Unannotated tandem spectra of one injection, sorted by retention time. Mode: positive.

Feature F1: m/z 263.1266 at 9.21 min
263.1244 = 100, 261.1322 = 14

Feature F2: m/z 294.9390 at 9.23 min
158.9607 = 100, 90.9753 = 57, 226.9534 = 41, 153.1072 = 24, 217.0309 = 19, 228.9483 = 19, 226.8795 = 18, 227.9532 = 17, 279.1546 = 17, 293.2687 = 17, 293.1290 = 14, 158.8248 = 13, 159.9622 = 8, 293.1631 = 6, 227.0263 = 5

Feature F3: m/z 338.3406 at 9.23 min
338.3449 = 100, 321.3062 = 80, 303.3233 = 49, 254.7693 = 43, 184.1736 = 39, 203.0557 = 38, 336.3214 = 36, 133.0960 = 33, 270.9724 = 29, 303.2950 = 24, 321.3312 = 23, 237.2560 = 5

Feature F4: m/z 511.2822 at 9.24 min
142.9402 = 100, 412.3177 = 29, 216.9225 = 25, 274.8053 = 25, 509.2410 = 23, 226.9394 = 20, 177.1115 = 20, 131.0814 = 18, 508.4245 = 16, 509.3756 = 16, 144.9356 = 15, 511.2857 = 15, 158.0312 = 15, 469.3282 = 15, 308.1985 = 15, 363.0703 = 15, 169.0814 = 14, 379.9286 = 14, 173.1294 = 12, 269.2518 = 11, 443.3431 = 11, 508.7654 = 10, 508.5186 = 7, 143.0216 = 6, 508.3662 = 5, 442.2215 = 3

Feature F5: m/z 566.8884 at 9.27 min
226.9508 = 100, 158.9637 = 70, 430.9175 = 57, 362.9257 = 34, 527.2527 = 23, 251.1416 = 22, 259.9129 = 21, 564.4205 = 21, 268.2514 = 19, 182.0908 = 19, 244.1653 = 19, 564.3733 = 19, 294.9816 = 19, 294.9403 = 17, 357.1832 = 17, 223.2280 = 16, 431.9145 = 16, 564.6096 = 16, 303.2056 = 16, 538.2516 = 16, 294.8621 = 15, 447.2683 = 15, 563.8631 = 15, 308.1852 = 15, 476.3670 = 14, 564.4820 = 14, 430.8616 = 13, 227.9538 = 13

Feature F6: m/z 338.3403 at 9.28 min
338.3425 = 100, 170.1542 = 75, 100.0820 = 69, 125.0910 = 64, 270.9738 = 64, 318.8233 = 60, 195.1704 = 59, 102.0876 = 57, 97.0981 = 55, 135.1186 = 55, 111.0813 = 51, 251.0408 = 51, 322.3631 = 51, 88.0867 = 49, 184.1725 = 49, 163.1452 = 48, 322.3202 = 48, 237.2565 = 47, 123.1146 = 46, 191.1788 = 46, 320.1920 = 40, 321.3116 = 40, 305.3010 = 36, 254.2527 = 34

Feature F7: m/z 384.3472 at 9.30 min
338.3404 = 100, 339.3491 = 41, 156.1322 = 17, 205.1915 = 16, 297.3023 = 16, 114.0927 = 15, 136.1308 = 15, 279.3049 = 15, 280.3163 = 15, 303.3066 = 15, 321.3109 = 15, 209.2328 = 13, 282.2856 = 13, 135.1186 = 13, 179.0601 = 13, 268.2646 = 12, 198.1717 = 12, 226.8112 = 12, 193.0010 = 11, 223.2133 = 11, 342.0266 = 11, 121.0993 = 9, 195.1788 = 9, 170.1906 = 9, 322.2954 = 9, 339.9039 = 9, 382.4303 = 9, 226.1826 = 9

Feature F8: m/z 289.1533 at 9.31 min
289.1540 = 100, 287.3427 = 37, 117.0260 = 24, 177.0273 = 24, 233.0782 = 9

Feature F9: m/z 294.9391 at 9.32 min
90.9775 = 100, 158.9652 = 84, 226.9509 = 63, 293.1262 = 28, 129.0976 = 23, 217.0547 = 19, 224.9458 = 17, 160.9678 = 16, 121.9807 = 7

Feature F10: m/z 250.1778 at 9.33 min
250.1775 = 100, 152.1296 = 45, 79.9652 = 44, 229.0420 = 43, 223.0348 = 29, 171.1128 = 5

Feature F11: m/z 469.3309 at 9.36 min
469.3270 = 100, 422.3658 = 25, 226.9516 = 21, 265.9601 = 19, 201.1559 = 18, 466.5243 = 18, 133.9810 = 17, 377.3128 = 16, 158.9618 = 15, 266.9171 = 15, 317.1914 = 15, 200.0657 = 14, 200.9472 = 14, 430.3410 = 13, 227.0295 = 12, 381.3413 = 12, 467.4102 = 12, 407.3335 = 11, 467.5392 = 11, 360.3169 = 11, 467.2983 = 9, 465.0482 = 8, 227.1404 = 6, 404.7285 = 5, 367.3122 = 4, 367.4342 = 3, 277.8770 = 2

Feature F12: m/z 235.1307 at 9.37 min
235.1270 = 100, 149.0154 = 39, 210.8958 = 39, 204.2254 = 29, 191.1044 = 27

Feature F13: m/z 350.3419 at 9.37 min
350.3422 = 100, 216.9316 = 24, 213.0211 = 23, 123.0814 = 22, 333.3153 = 22, 224.1946 = 21, 348.3300 = 21, 149.1344 = 20, 202.1303 = 20, 111.1147 = 20, 182.1846 = 20, 236.2250 = 20, 333.0884 = 20, 280.9990 = 18, 323.3098 = 18, 219.2313 = 16, 226.9637 = 16, 241.2247 = 15, 207.2092 = 12, 282.2874 = 11, 321.3138 = 8

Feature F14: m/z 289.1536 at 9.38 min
289.1516 = 100, 213.0066 = 36, 251.1068 = 32, 267.0668 = 27

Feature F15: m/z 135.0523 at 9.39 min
135.0529 = 100, 121.0914 = 47, 124.9731 = 47, 126.8903 = 25

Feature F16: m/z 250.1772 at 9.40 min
250.1739 = 100, 229.0390 = 28, 247.6646 = 26, 124.6686 = 25, 206.6085 = 24, 222.6044 = 21

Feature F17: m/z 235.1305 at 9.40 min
235.1275 = 100, 189.8775 = 16, 193.0837 = 14, 158.9805 = 3

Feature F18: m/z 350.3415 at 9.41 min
350.3436 = 100, 151.1449 = 13, 302.2191 = 13, 97.1000 = 12, 123.1145 = 12, 128.1074 = 11, 209.2180 = 10, 216.9209 = 9, 348.1852 = 9, 335.3098 = 8, 189.1627 = 8, 322.3270 = 8, 285.1751 = 8, 224.1946 = 7, 240.0522 = 6, 160.0958 = 5, 158.9578 = 4

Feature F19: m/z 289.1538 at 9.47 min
289.1523 = 100, 259.0894 = 27, 261.1520 = 12

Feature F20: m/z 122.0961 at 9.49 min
122.0949 = 100, 103.9554 = 19, 104.8795 = 11, 75.9441 = 10, 107.0785 = 10

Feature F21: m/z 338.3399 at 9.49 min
338.3364 = 100, 107.0846 = 95, 198.1825 = 67, 135.0051 = 63, 200.9548 = 62, 114.0946 = 59, 282.2772 = 59, 184.1656 = 58, 258.2096 = 56, 136.0053 = 49, 310.7669 = 47, 156.1443 = 41, 278.2152 = 41, 291.2628 = 37, 295.2921 = 36, 322.3234 = 21, 254.7568 = 17

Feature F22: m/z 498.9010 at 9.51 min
226.9526 = 100, 158.9669 = 47, 362.9257 = 47, 90.9778 = 26, 496.3133 = 20, 411.2727 = 18, 363.9218 = 17, 184.8897 = 17, 101.0312 = 17, 159.9699 = 15, 228.9725 = 15, 298.2696 = 14, 497.2087 = 14, 497.3950 = 14, 320.8539 = 14, 149.1198 = 13, 230.9238 = 13, 263.1209 = 13, 386.8764 = 13, 429.3162 = 13, 294.9417 = 12, 320.1916 = 12, 208.7953 = 12, 237.1214 = 12, 310.2342 = 12, 430.9052 = 12, 443.8629 = 11, 107.0476 = 10

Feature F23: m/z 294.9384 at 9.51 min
226.9507 = 100, 158.9631 = 70, 241.1442 = 30, 90.9767 = 29, 125.1308 = 27, 293.1940 = 21, 132.9814 = 19, 158.9904 = 19, 293.1667 = 18, 227.0325 = 15, 227.0115 = 14, 159.9699 = 14, 167.1398 = 8, 161.9178 = 7

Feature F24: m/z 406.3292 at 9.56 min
406.3297 = 100, 360.3245 = 22, 361.3192 = 10, 259.0447 = 4, 268.9619 = 4, 257.2233 = 4, 95.0881 = 4, 147.1206 = 3, 342.7845 = 3, 362.3334 = 3, 361.3866 = 3, 404.3330 = 2, 303.2991 = 2, 147.0048 = 2, 158.9580 = 2, 339.3172 = 2, 403.4576 = 2, 378.9686 = 2, 383.9212 = 2, 367.0611 = 2, 290.2661 = 2, 404.3050 = 2, 380.7090 = 1

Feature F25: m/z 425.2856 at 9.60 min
425.2908 = 100, 226.9602 = 40, 218.9185 = 39, 310.8308 = 37, 239.2646 = 34, 247.2395 = 33, 292.9598 = 28, 381.9563 = 25, 423.3689 = 23, 357.1423 = 18, 418.4236 = 18, 423.2013 = 17, 295.2964 = 17, 351.2917 = 11

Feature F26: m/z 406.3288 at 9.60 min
406.3298 = 100, 360.3245 = 17, 361.3255 = 6, 368.2442 = 4, 404.3860 = 3, 270.9871 = 3, 226.2339 = 3, 380.7798 = 3, 269.8898 = 3, 403.3788 = 2, 335.3292 = 2, 362.3295 = 2, 328.3116 = 2, 335.0925 = 2, 228.9463 = 2, 265.8729 = 2, 319.9686 = 2, 349.2709 = 2, 151.0916 = 2, 273.2361 = 2, 357.9099 = 2, 348.3311 = 2, 226.9584 = 2, 404.3140 = 2, 196.0889 = 2

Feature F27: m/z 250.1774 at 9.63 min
250.1781 = 100, 249.2253 = 22, 249.1695 = 21, 249.1391 = 14, 249.1037 = 12

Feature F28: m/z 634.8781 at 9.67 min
226.9536 = 100, 430.9108 = 45, 362.9227 = 39, 158.9647 = 30, 294.9408 = 25, 619.3940 = 20, 227.9539 = 17, 607.4537 = 17, 631.7955 = 16, 632.6807 = 16, 632.4436 = 15, 507.4622 = 15, 610.0692 = 15, 488.4719 = 14, 631.5956 = 14, 394.7289 = 13, 407.3423 = 13, 364.9211 = 13, 631.4955 = 13, 587.4979 = 13, 113.8655 = 12, 204.2313 = 12, 213.0069 = 12, 360.3176 = 12, 430.9513 = 12, 431.9235 = 12, 631.4456 = 12, 501.9040 = 12

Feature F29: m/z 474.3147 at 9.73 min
406.3286 = 100, 472.2647 = 87, 339.0790 = 81, 428.0051 = 79, 433.0273 = 74, 418.4473 = 73, 360.3370 = 68, 135.0538 = 66, 336.9311 = 66, 270.9846 = 63, 407.3175 = 63, 200.9501 = 61, 412.2659 = 61, 336.9053 = 53, 362.2187 = 48, 404.9289 = 47, 472.3401 = 45, 471.3187 = 39, 432.3323 = 37, 361.1067 = 34, 409.3232 = 29, 456.1914 = 27, 358.3040 = 21, 339.1669 = 19

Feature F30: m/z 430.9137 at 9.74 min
226.9520 = 100, 158.9662 = 18, 90.9763 = 15, 227.9547 = 10, 362.9248 = 7, 429.3153 = 6, 208.1806 = 6, 90.9961 = 6, 295.0938 = 6, 294.2266 = 6, 429.2680 = 6, 320.3053 = 5, 189.1626 = 5, 322.3125 = 5, 294.9346 = 5, 364.9259 = 5, 354.3315 = 5, 429.1946 = 5, 339.3386 = 5, 312.3078 = 4, 156.9978 = 4, 311.3385 = 4, 388.3485 = 4, 429.3882 = 4, 293.0032 = 4, 396.6981 = 4, 218.1193 = 4, 294.9521 = 4

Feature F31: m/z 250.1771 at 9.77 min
250.1801 = 100, 229.0475 = 40

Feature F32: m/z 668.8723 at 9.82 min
226.9535 = 100, 311.2863 = 68, 283.2679 = 65, 430.9029 = 46, 666.5356 = 42, 665.2663 = 31, 665.4459 = 31, 665.6459 = 30, 665.5359 = 29, 362.9244 = 29, 665.0047 = 27, 396.9245 = 25, 294.9405 = 23, 391.9672 = 23, 481.3893 = 22, 389.2393 = 21, 566.8820 = 21, 638.6019 = 21, 90.9781 = 21, 227.9476 = 21, 298.9142 = 21, 385.2433 = 20, 647.5037 = 20, 158.9603 = 20, 284.2619 = 20, 297.0689 = 19, 107.9654 = 19, 329.2520 = 19

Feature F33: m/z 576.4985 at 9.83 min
576.4942 = 100, 573.4000 = 41, 454.3540 = 28, 509.3407 = 28, 90.9734 = 27, 574.8109 = 25, 226.9574 = 25, 437.8666 = 24, 184.8899 = 20, 573.4161 = 20, 574.3846 = 20, 277.0523 = 20, 411.3014 = 19, 572.9052 = 19, 573.4263 = 18, 226.9818 = 18, 282.2741 = 18, 362.3361 = 18, 242.9236 = 17, 337.1152 = 17, 466.8561 = 17, 510.4057 = 17, 573.4813 = 17, 262.1429 = 17, 367.2706 = 17, 539.5211 = 17, 507.4348 = 16, 568.5339 = 16

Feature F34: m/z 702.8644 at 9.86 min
226.9507 = 100, 430.9134 = 22, 362.9276 = 19, 158.9629 = 18, 699.5037 = 16, 566.8912 = 15, 90.9790 = 12, 498.8990 = 12, 699.5396 = 11, 499.8951 = 11, 699.5748 = 11, 634.8664 = 10, 226.8346 = 10, 216.9167 = 8, 227.9619 = 8, 699.5258 = 8, 360.3211 = 8, 699.7005 = 8, 666.4457 = 7, 582.3688 = 7, 158.9865 = 7, 298.9190 = 7, 412.9117 = 7, 561.1026 = 7, 665.4551 = 7, 678.8201 = 7, 317.9178 = 7, 322.2946 = 7

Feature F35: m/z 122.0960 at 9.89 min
122.0954 = 100, 103.9518 = 36, 94.0706 = 17, 86.0896 = 10, 104.9591 = 9, 95.8966 = 8

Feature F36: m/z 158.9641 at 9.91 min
90.9769 = 100, 135.9754 = 14, 158.9630 = 12, 90.9546 = 8, 91.1216 = 3

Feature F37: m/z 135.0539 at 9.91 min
135.0539 = 100, 121.0891 = 92, 120.0750 = 69, 121.0009 = 42

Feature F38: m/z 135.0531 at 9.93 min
135.0538 = 100, 94.8245 = 6

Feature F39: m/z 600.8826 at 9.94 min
226.9505 = 100, 294.9371 = 23, 362.9213 = 22, 553.8624 = 21, 244.9490 = 17, 326.8349 = 17, 200.9530 = 16, 160.1261 = 16, 599.0511 = 16, 559.4088 = 15, 298.3283 = 15, 535.4267 = 15, 597.6451 = 14, 158.9658 = 14, 569.8578 = 13, 122.9293 = 13, 567.9603 = 12, 343.2449 = 12, 463.2062 = 12, 90.9762 = 12, 533.4266 = 11, 582.0962 = 11, 430.9092 = 11, 534.3956 = 11, 266.8654 = 11, 162.9395 = 10, 329.8983 = 10, 566.8854 = 10

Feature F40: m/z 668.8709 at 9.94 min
226.9502 = 100, 362.9243 = 45, 283.2597 = 41, 641.7068 = 34, 665.4408 = 26, 665.2580 = 26, 266.1706 = 25, 666.0823 = 25, 430.9123 = 25, 250.1780 = 24, 666.1182 = 24, 436.9100 = 23, 665.3690 = 22, 177.1251 = 22, 411.2651 = 22, 333.2447 = 21, 432.8950 = 21, 366.8820 = 20, 111.9234 = 19, 158.9671 = 18, 329.1943 = 18, 406.3471 = 18, 473.3071 = 18, 566.9039 = 18, 360.3286 = 17, 533.4083 = 17, 252.8971 = 17, 627.8418 = 16

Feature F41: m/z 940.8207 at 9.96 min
226.9523 = 100, 937.1632 = 57, 916.3054 = 55, 314.1458 = 50, 938.6677 = 47, 341.0376 = 46, 294.9371 = 40, 422.3377 = 39, 260.1438 = 39, 768.3978 = 39, 228.9547 = 37, 503.3438 = 37, 704.8775 = 37, 488.8716 = 36, 702.9357 = 36, 747.5524 = 36, 937.6382 = 36, 366.8934 = 35, 434.9002 = 34, 903.1620 = 33, 770.8586 = 32, 162.9344 = 31, 410.8538 = 31, 804.8093 = 31, 577.4988 = 30, 838.8405 = 30, 604.1929 = 29, 673.8712 = 29

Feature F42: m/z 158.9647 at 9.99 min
90.9764 = 100, 128.0287 = 40, 91.9798 = 38, 136.0031 = 36, 149.0422 = 32, 135.0469 = 31, 145.0149 = 30, 88.9512 = 28, 117.9594 = 28, 125.9711 = 28, 148.9548 = 27, 110.0127 = 25, 102.9657 = 21, 151.0350 = 19, 117.9443 = 19, 144.9957 = 15, 92.9570 = 9

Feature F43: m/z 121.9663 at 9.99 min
121.9665 = 100, 103.9576 = 37, 97.0276 = 33, 100.0362 = 30, 107.0802 = 27, 82.0164 = 24, 102.9713 = 24, 102.0344 = 23, 111.0351 = 21, 84.9640 = 16, 101.9329 = 15, 110.1003 = 5

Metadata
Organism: Homo sapiens
Mass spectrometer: maXis
Material: hand skin swab
Method: C18 reverse phase, ESI positive, maXis
Extract: ethanol-water (1:1)
Clinical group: healthy
Title: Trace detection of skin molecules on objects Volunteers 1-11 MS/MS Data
